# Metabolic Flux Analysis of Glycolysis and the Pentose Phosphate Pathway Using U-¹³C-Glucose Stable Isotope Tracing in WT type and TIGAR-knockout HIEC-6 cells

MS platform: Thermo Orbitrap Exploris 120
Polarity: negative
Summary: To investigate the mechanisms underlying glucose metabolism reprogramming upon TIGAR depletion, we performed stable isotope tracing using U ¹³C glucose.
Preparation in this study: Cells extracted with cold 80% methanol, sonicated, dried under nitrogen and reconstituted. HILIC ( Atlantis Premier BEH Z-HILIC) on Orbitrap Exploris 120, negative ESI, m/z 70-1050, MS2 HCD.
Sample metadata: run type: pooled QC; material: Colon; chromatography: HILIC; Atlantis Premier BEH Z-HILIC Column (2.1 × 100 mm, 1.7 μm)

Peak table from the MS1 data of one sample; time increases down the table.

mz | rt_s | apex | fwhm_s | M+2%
675.2667 | 148 | 2.4e4 | 3 | -
478.0684 | 148 | 2.4e4 | 2 | -
757.2703 | 148 | 2.3e4 | 3 | 42
756.2716 | 148 | 2.3e4 | 3 | -
412.1047 | 148 | 2.2e4 | 6 | -
514.1511 | 148 | 2.1e4 | 5 | -
840.3004 | 148 | 2.1e4 | 2 | -
521.1912 | 148 | 1.5e5 | 3 | -
428.9961 | 148 | 1.3e5 | 3 | 38
390.0966 | 148 | 9.4e4 | 3 | -
504.2632 | 148 | 6.8e4 | 5 | -
523.1163 | 148 | 6.4e4 | 3 | -
544.1716 | 148 | 5.2e4 | 3 | 44
676.1921 | 148 | 4.7e4 | 3 | -
438.1628 | 148 | 4.6e4 | 4 | -
526.0396 | 148 | 4.6e4 | 4 | -
543.1729 | 148 | 4.5e4 | 3 | -
426.0734 | 148 | 4.1e4 | 4 | -
432.1457 | 148 | 4.0e4 | 3 | -
626.1792 | 148 | 3.4e4 | 4 | -
625.1801 | 148 | 3.1e4 | 3 | -
509.2350 | 148 | 2.7e4 | 3 | -
842.2252 | 148 | 2.5e4 | 2 | -
416.1681 | 148 | 2.5e4 | 4 | -
843.2222 | 148 | 2.4e4 | 2 | -
841.3002 | 148 | 2.3e4 | 2 | -
792.2065 | 148 | 2.3e4 | 3 | -
759.1946 | 148 | 2.2e4 | 4 | -
440.0879 | 148 | 2.1e4 | 5 | -
595.1852 | 149 | 1.3e5 | 3 | 15
500.0666 | 149 | 9.3e4 | 3 | 39
594.1873 | 149 | 7.9e4 | 3 | -
392.0915 | 149 | 7.7e4 | 3 | 12
668.1807 | 149 | 6.8e4 | 2 | -
597.1102 | 149 | 6.4e4 | 3 | -
677.1887 | 149 | 6.2e4 | 3 | 26
655.2258 | 149 | 5.9e4 | 2 | -
511.1586 | 149 | 5.0e4 | 4 | -
467.1101 | 149 | 4.9e4 | 4 | -
393.0196 | 149 | 4.4e4 | 4 | -
584.1561 | 149 | 3.8e4 | 3 | -
454.0904 | 149 | 3.7e4 | 3 | -
750.1851 | 149 | 3.6e4 | 3 | -
749.1878 | 149 | 3.0e4 | 3 | -
596.1118 | 149 | 2.9e4 | 3 | -
616.1687 | 149 | 2.6e4 | 3 | -
671.2005 | 149 | 2.1e4 | 2 | -
726.1384 | 149 | 2.1e4 | 2 | -
737.2305 | 149 | 2.1e4 | 2 | -
445.1281 | 149 | 7.8e4 | 3 | -
451.1362 | 149 | 7.4e4 | 3 | -
473.0984 | 149 | 5.8e4 | 5 | -
487.1128 | 149 | 4.9e4 | 3 | 37
463.0923 | 149 | 4.5e4 | 4 | -
667.1825 | 149 | 4.2e4 | 2 | -
464.0901 | 149 | 3.9e4 | 3 | -
617.1673 | 149 | 3.8e4 | 3 | 40
545.0977 | 149 | 3.5e4 | 5 | -
546.0958 | 149 | 3.1e4 | 5 | -
554.1053 | 149 | 2.8e4 | 6 | -
499.0690 | 149 | 2.6e4 | 3 | -
894.2517 | 149 | 2.6e4 | 2 | -
593.1619 | 149 | 2.3e4 | 4 | -
699.1737 | 149 | 2.2e4 | 3 | -
679.1154 | 149 | 2.2e4 | 4 | -
465.0881 | 149 | 2.2e4 | 3 | -
555.1035 | 150 | 4.2e4 | 6 | -
402.0245 | 150 | 4.2e4 | 3 | -
553.0567 | 152 | 2.1e4 | 9 | -
399.1608 | 154 | 9.5e4 | 2 | 4
425.1943 | 154 | 3.4e4 | 2 | -
411.9353 | 157 | 3.1e4 | 9 | -
481.9825 | 157 | 7.7e4 | 7 | -
399.9793 | 157 | 4.7e4 | 7 | -
398.9819 | 157 | 3.8e4 | 6 | -
470.8820 | 157 | 2.9e4 | 5 | -
457.9401 | 157 | 2.2e4 | 4 | -
480.9849 | 158 | 4.7e4 | 6 | -
575.9421 | 158 | 2.3e4 | 5 | -
393.9628 | 158 | 2.3e4 | 9 | -
482.9818 | 158 | 2.5e4 | 6 | -
576.9405 | 158 | 2.2e4 | 5 | -
552.8855 | 158 | 2.3e4 | 6 | -
412.9334 | 159 | 2.4e4 | 7 | -
469.8840 | 159 | 2.4e4 | 6 | -
593.0159 | 161 | 3.0e4 | 5 | -
552.9974 | 161 | 2.4e4 | 5 | -
496.0365 | 161 | 1.4e5 | 4 | 14
666.0711 | 161 | 1.1e5 | 3 | -
578.0398 | 161 | 1.0e5 | 5 | 18
495.0384 | 161 | 9.2e4 | 4 | -
749.0726 | 161 | 7.8e4 | 4 | 26
483.0826 | 161 | 5.8e4 | 4 | -
401.0792 | 161 | 4.8e4 | 4 | -
1022.0905 | 161 | 3.8e4 | 3 | 38
644.0243 | 161 | 3.2e4 | 3 | 38
831.0762 | 161 | 3.2e4 | 4 | -
487.0320 | 161 | 3.2e4 | 3 | -
1021.0916 | 161 | 3.0e4 | 2 | -
764.0513 | 161 | 2.8e4 | 4 | -
858.0853 | 161 | 2.6e4 | 2 | -
461.0882 | 161 | 2.6e4 | 4 | -
594.0143 | 161 | 2.6e4 | 5 | -
827.0139 | 161 | 2.5e4 | 3 | -
397.0177 | 161 | 2.5e4 | 4 | -
563.0192 | 161 | 2.3e4 | 3 | -
402.0066 | 161 | 2.3e4 | 3 | -
1015.0674 | 161 | 2.3e4 | 4 | 69
949.0357 | 161 | 2.1e4 | 3 | -
584.0681 | 162 | 1.4e5 | 3 | -
667.0698 | 162 | 1.3e5 | 3 | 20
395.0627 | 162 | 9.5e4 | 3 | -
577.0413 | 162 | 8.4e4 | 5 | -
756.0999 | 162 | 8.2e4 | 2 | 25
490.1094 | 162 | 7.0e4 | 3 | -
769.0540 | 162 | 6.5e4 | 3 | 17
851.0572 | 162 | 6.0e4 | 3 | -
504.2631 | 162 | 5.8e4 | 3 | -
674.0966 | 162 | 5.6e4 | 2 | 25
477.0653 | 162 | 5.5e4 | 4 | -
768.0559 | 162 | 5.4e4 | 3 | -
755.1011 | 162 | 5.2e4 | 3 | -
572.1124 | 162 | 5.2e4 | 3 | -
933.0609 | 162 | 5.2e4 | 3 | 29
838.1028 | 162 | 5.0e4 | 3 | 38
416.0097 | 162 | 4.9e4 | 3 | -
748.0738 | 162 | 4.9e4 | 4 | -
932.0635 | 162 | 4.7e4 | 3 | -
850.0592 | 162 | 4.5e4 | 3 | -
673.0979 | 162 | 4.4e4 | 2 | -
683.0454 | 162 | 4.4e4 | 3 | 38
765.0478 | 162 | 4.4e4 | 3 | 58
940.0879 | 162 | 4.2e4 | 2 | 43
682.0482 | 162 | 4.1e4 | 3 | -
939.0900 | 162 | 4.1e4 | 2 | -
643.0255 | 162 | 4.1e4 | 3 | -
854.0793 | 162 | 3.8e4 | 2 | 44
679.0254 | 162 | 3.8e4 | 3 | -
561.0221 | 162 | 3.8e4 | 3 | -
435.0173 | 162 | 3.7e4 | 4 | -
642.0269 | 162 | 3.6e4 | 3 | -
837.1046 | 162 | 3.6e4 | 3 | -
394.9842 | 162 | 3.5e4 | 3 | -
396.9812 | 162 | 3.5e4 | 2 | -
471.9918 | 162 | 3.5e4 | 4 | 36
654.1155 | 162 | 3.5e4 | 3 | -
566.0934 | 162 | 3.3e4 | 3 | -
762.0256 | 162 | 3.3e4 | 4 | -
553.9953 | 162 | 3.3e4 | 5 | -
560.0235 | 162 | 3.1e4 | 3 | -
843.0323 | 162 | 3.0e4 | 4 | -
725.0285 | 162 | 3.0e4 | 3 | 37
590.9927 | 162 | 3.0e4 | 4 | -
396.0776 | 162 | 2.9e4 | 5 | -
909.0148 | 162 | 2.9e4 | 3 | 57
589.9954 | 162 | 2.8e4 | 4 | -
832.0777 | 162 | 2.8e4 | 4 | -
562.0203 | 162 | 2.8e4 | 3 | -
724.0297 | 162 | 2.8e4 | 3 | -
601.0414 | 162 | 2.6e4 | 3 | -
920.1057 | 162 | 2.6e4 | 3 | 45
474.9670 | 162 | 2.5e4 | 3 | -
772.0752 | 162 | 2.5e4 | 2 | -
826.0133 | 162 | 2.4e4 | 3 | -
685.2836 | 162 | 2.4e4 | 4 | -
559.0668 | 162 | 2.3e4 | 4 | -
524.0469 | 162 | 2.2e4 | 2 | -
600.0417 | 162 | 2.2e4 | 3 | -
500.9659 | 162 | 2.1e4 | 6 | -
857.0859 | 162 | 2.1e4 | 3 | -
771.0775 | 162 | 2.1e4 | 2 | -
680.0231 | 162 | 3.8e4 | 4 | 23
844.0302 | 162 | 3.2e4 | 4 | -
565.0856 | 162 | 3.2e4 | 4 | -
761.0287 | 162 | 3.2e4 | 3 | -
742.0484 | 162 | 2.5e4 | 5 | -
625.9619 | 162 | 2.2e4 | 4 | -
394.0526 | 162 | 2.2e4 | 6 | -
626.9601 | 162 | 2.2e4 | 4 | -
908.0169 | 162 | 2.2e4 | 3 | -
828.0119 | 162 | 2.1e4 | 3 | -
660.0431 | 163 | 6.0e4 | 5 | 21
659.0444 | 163 | 4.5e4 | 5 | -
675.0197 | 163 | 2.7e4 | 5 | -
672.9956 | 163 | 2.3e4 | 4 | -
676.0178 | 163 | 3.3e4 | 5 | -
407.0065 | 163 | 2.9e4 | 10 | -
571.0125 | 164 | 4.6e4 | 7 | -
488.0117 | 164 | 4.1e4 | 6 | -
489.0100 | 164 | 3.3e4 | 7 | -
570.0145 | 165 | 3.1e4 | 3 | -
480.9849 | 165 | 2.5e4 | 2 | -
459.1960 | 167 | 3.6e4 | 2 | -
406.0086 | 167 | 3.1e4 | 4 | -
499.0494 | 167 | 2.3e4 | 2 | -
397.9171 | 168 | 2.1e4 | 2 | -
459.0028 | 168 | 3.1e4 | 5 | -
498.0508 | 168 | 2.3e4 | 3 | -
493.9388 | 168 | 4.3e4 | 4 | -
472.9547 | 168 | 3.0e4 | 3 | -
